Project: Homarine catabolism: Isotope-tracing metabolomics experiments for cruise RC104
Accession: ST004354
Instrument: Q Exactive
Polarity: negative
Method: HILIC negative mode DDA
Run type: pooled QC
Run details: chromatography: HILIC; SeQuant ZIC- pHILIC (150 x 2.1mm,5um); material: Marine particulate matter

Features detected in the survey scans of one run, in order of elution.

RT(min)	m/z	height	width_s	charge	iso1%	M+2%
18.33	187.9299	2.1e4	5	-	-	-
18.35	122.9663	1.4e4	40	-	-	-
18.37	201.0772	2.2e4	13	-	-	-
18.37	206.1623	1.5e4	9	-	-	-
18.37	185.0824	1.5e4	26	-	-	-
18.37	184.0620	1.2e4	20	-	-	-
18.40	100.0027	2.0e4	33	-	-	-
18.40	264.4117	1.5e4	18	-	-	-
18.40	227.0573	1.3e4	19	-	-	-
18.40	229.9317	1.2e4	13	-	-	-
18.42	118.0033	1.7e4	34	-	-	-
18.44	121.0282	2.8e4	8	-	-	-
18.44	96.9835	1.3e4	30	-	-	-
18.44	275.8910	1.2e4	24	-	-	-
18.46	146.0964	2.1e4	54	-	-	-
18.46	250.9217	1.3e4	34	-	-	-
18.49	61.1154	2.3e4	38	-	-	-
18.49	251.9205	1.6e4	17	-	-	-
18.51	75.0074	6.2e4	146	-	-	-
18.51	212.1322	3.1e4	29	-	-	-
18.51	112.0391	2.7e4	14	-	-	-
18.51	135.0300	2.4e4	43	-	-	-
18.51	151.0502	2.1e4	13	-	-	-
18.51	67.0288	1.9e4	10	-	-	-
18.51	179.0565	1.5e4	25	-	-	-
18.51	61.0262	1.5e4	9	-	-	-
18.51	159.0302	1.2e4	25	-	-	-
18.53	61.0168	6.8e4	20	-	-	-
18.53	61.0261	1.6e4	24	-	-	-
18.53	233.9340	1.4e4	8	-	-	-
18.53	166.9513	1.4e4	27	-	-	-
18.53	256.4230	1.2e4	10	-	-	-
18.56	212.0182	3.1e4	14	-	-	-
18.58	135.0346	1.4e4	56	-	-	-
18.60	145.0971	1.8e4	27	-	-	-
18.60	254.9124	1.6e4	5	-	-	-
18.60	174.0775	1.3e4	27	-	-	-
18.60	157.0105	1.2e4	9	-	-	-
18.62	61.1150	8.9e4	9	-	-	-
18.62	131.0350	7.0e4	9	-	-	-
18.62	212.8743	4.7e4	9	-	-	-
18.62	121.0282	3.4e4	11	-	-	-
18.64	211.2789	4.3e4	10	-	-	-
18.64	61.0362	2.9e4	26	-	-	-
18.64	212.1233	1.6e4	29	-	-	-
18.64	340.9160	1.2e4	49	-	-	-
18.66	102.9874	1.5e4	64	-	-	-
18.66	157.0104	1.3e4	6	-	-	-
18.66	103.9975	1.3e4	20	-	-	-
18.66	90.9322	1.2e4	39	-	-	-
18.68	141.0002	7.2e4	34	-	-	-
18.70	214.9330	2.9e4	115	-	-	-
18.70	232.9236	1.6e4	16	-	-	-
18.70	242.4231	1.4e4	27	-	-	-
18.70	290.9220	1.2e4	21	-	-	-
18.72	212.2369	3.3e4	10	-	-	-
18.72	265.9094	2.2e4	23	-	-	-
18.72	199.9376	1.9e4	11	-	-	-
18.72	220.9439	1.4e4	18	-	-	-
18.72	298.9030	1.3e4	19	-	-	-
18.72	224.9345	1.2e4	10	-	-	-
18.74	158.0349	1.6e4	27	-	-	-
18.74	269.9018	1.3e4	14	-	-	-
18.77	261.9129	1.9e4	25	-	-	-
18.79	121.0282	2.8e4	5	-	-	-
18.79	264.9427	2.1e4	50	-	-	-
18.81	160.9533	1.7e4	10	-	-	-
18.81	157.0102	1.7e4	16	-	-	-
18.81	314.8808	1.6e4	23	-	-	-
18.83	235.1208	1.9e4	60	-	-	-
18.83	159.0302	1.4e4	10	-	-	-
18.85	212.8740	4.3e4	16	-	-	-
18.85	211.2791	4.1e4	9	-	-	-
18.87	228.9331	1.3e4	15	-	-	-
18.89	116.0190	2.2e4	35	-	-	-
18.89	264.4119	1.5e4	16	-	-	-
18.89	125.8989	1.4e4	8	-	-	-
18.89	296.8973	1.4e4	9	-	-	-
18.89	200.9529	1.3e4	9	-	-	-
18.92	263.9113	2.3e4	14	-	-	-
18.92	105.9346	1.9e4	52	-	-	-
18.94	198.0777	3.1e4	6	-	-	-
18.94	180.0769	1.2e4	19	-	-	-
18.94	242.9216	1.2e4	23	-	-	-
18.96	130.0398	7.4e4	33	-	-	-
18.96	138.0661	5.8e4	35	-	-	-
18.96	96.0077	4.2e4	16	-	-	-
18.96	187.0615	3.8e4	8	-	-	-
18.96	161.0459	3.2e4	33	-	-	-
18.96	76.9867	3.0e4	23	-	-	-
18.96	76.0026	2.6e4	8	-	-	-
18.96	107.0366	2.2e4	25	-	-	-
18.96	253.9022	2.2e4	9	-	-	-
18.96	149.0539	1.9e4	31	-	-	-
18.96	132.0191	1.9e4	40	-	-	-
18.96	191.0930	1.8e4	9	-	-	-
18.96	193.0723	1.7e4	44	-	-	-
18.96	141.0293	1.7e4	30	-	-	-
18.96	162.0775	1.6e4	13	-	-	-
18.96	135.0188	1.6e4	29	-	-	-
18.96	158.0461	1.6e4	13	-	-	-
18.96	158.0713	1.5e4	20	-	-	-
18.96	176.0456	1.4e4	29	-	-	-
18.96	115.0288	1.4e4	27	-	-	-
18.96	93.0444	1.2e4	27	-	-	-
18.96	162.0297	1.2e4	7	-	-	-
18.99	136.9484	1.6e4	27	-	-	-
18.99	306.8995	1.2e4	28	-	-	-
19.01	245.9133	2.0e4	23	-	-	-
19.01	157.0108	1.9e4	10	-	-	-
19.01	61.0023	1.3e4	26	-	-	-
19.04	212.0172	3.5e4	30	-	-	-
19.04	273.9247	1.2e4	16	-	-	-
19.04	206.1622	1.2e4	13	-	-	-
19.04	122.9663	1.2e4	12	-	-	-
19.06	141.0002	7.0e4	15	-	-	-
19.06	121.0282	3.1e4	10	-	-	-
19.06	61.0029	1.4e4	18	-	-	-
19.08	188.0569	1.7e4	13	-	-	-
19.08	262.9117	1.3e4	14	-	-	-
19.11	199.1695	1.4e4	46	-	-	-
19.11	117.0908	1.2e4	16	-	-	-
19.13	238.9481	2.7e4	36	-	-	-
19.13	165.0183	1.3e4	31	-	-	-
19.16	131.0351	7.7e4	10	-	-	-
19.16	80.0104	2.8e4	27	-	-	-
19.16	220.9439	1.7e4	18	-	-	-
19.16	115.0136	1.6e4	38	-	-	-
19.16	203.0929	1.6e4	43	-	-	-
19.16	142.0399	1.5e4	13	-	-	-
19.16	300.9236	1.4e4	31	-	-	-
19.16	155.0451	1.2e4	27	-	-	-
19.16	154.0862	1.2e4	29	-	-	-
19.20	212.1304	3.6e4	55	-	-	-
19.20	78.9577	1.3e4	12	-	-	-
19.20	160.9532	1.3e4	14	-	-	-
19.20	296.8972	1.3e4	20	-	-	-
19.22	107.0367	2.1e4	28	-	-	-
19.22	185.0823	1.9e4	22	-	-	-
19.22	212.0255	1.8e4	91	-	-	-
19.22	200.0568	1.8e4	31	-	-	-
19.22	187.9299	1.7e4	15	-	-	-
19.22	117.0445	1.4e4	34	-	-	-
19.22	84.0441	1.3e4	8	-	-	-
19.22	168.0768	1.2e4	14	-	-	-
19.24	61.0170	5.5e4	8	-	-	-
19.24	61.9980	2.6e4	29	-	-	-
19.24	254.9124	1.8e4	23	-	-	-
19.24	340.9161	1.6e4	20	-	-	-
19.24	290.9220	1.2e4	29	-	-	-
19.24	304.8860	1.2e4	16	-	-	-
19.26	121.0282	3.3e4	14	-	-	-
19.26	274.9216	2.2e4	17	-	-	-
19.26	156.9384	1.8e4	30	-	-	-
19.26	105.9346	1.8e4	97	-	-	-
19.26	205.0725	1.4e4	26	-	-	-
19.26	125.0707	1.3e4	9	-	-	-
19.28	208.9491	4.0e4	34	-	-	-
19.28	158.0713	1.8e4	17	-	-	-
19.28	79.0288	1.5e4	20	-	-	-
19.28	295.8871	1.4e4	16	-	-	-
19.31	212.8743	5.2e4	16	-	-	-
19.31	211.2787	4.9e4	14	-	-	-
19.31	157.0107	2.0e4	26	-	-	-
19.31	264.9103	1.9e4	20	-	-	-
19.31	118.0034	1.4e4	17	-	-	-
19.31	158.0350	1.2e4	20	-	-	-
19.33	288.9576	1.5e4	49	-	-	-
19.33	222.9141	1.3e4	24	-	-	-
19.35	61.0036	1.4e4	17	-	-	-
19.37	212.1322	2.8e4	11	-	-	-
19.37	271.9002	2.3e4	36	-	-	-
19.37	261.9128	2.3e4	39	-	-	-
19.37	237.1238	1.8e4	23	-	-	-
19.37	220.9159	1.6e4	40	-	-	-
19.37	131.9967	1.6e4	38	-	-	-
19.39	141.0002	6.9e4	12	-	-	-
19.39	212.0173	3.6e4	22	-	-	-
19.39	235.1208	2.2e4	30	-	-	-
19.39	61.0048	1.4e4	11	-	-	-
19.39	293.1756	1.3e4	23	-	-	-
19.39	322.9180	1.2e4	17	-	-	-
19.41	73.0281	2.7e4	58	-	-	-
19.41	253.9021	1.6e4	6	-	-	-
19.41	99.0550	1.5e4	15	-	-	-
19.44	131.0350	8.5e4	12	-	-	-
19.44	173.1034	6.4e4	45	-	-	-
19.44	121.0282	3.3e4	8	-	-	-
19.44	211.9116	3.1e4	23	-	-	-
19.44	174.0775	1.6e4	15	-	-	-
19.45	171.0666	7.8e4	45	-	-	-
19.45	356.8939	1.8e4	20	-	-	-
19.45	203.9282	1.8e4	31	-	-	-
19.45	159.0302	1.7e4	21	-	-	-
19.45	210.0778	1.4e4	8	-	-	-
19.45	122.9662	1.3e4	14	-	-	-
19.48	90.0084	5.6e4	10	-	-	-
19.48	84.0077	4.5e4	143	-	-	-
19.48	69.0081	4.5e4	12	-	-	-
19.48	104.0241	3.0e4	10	-	-	-
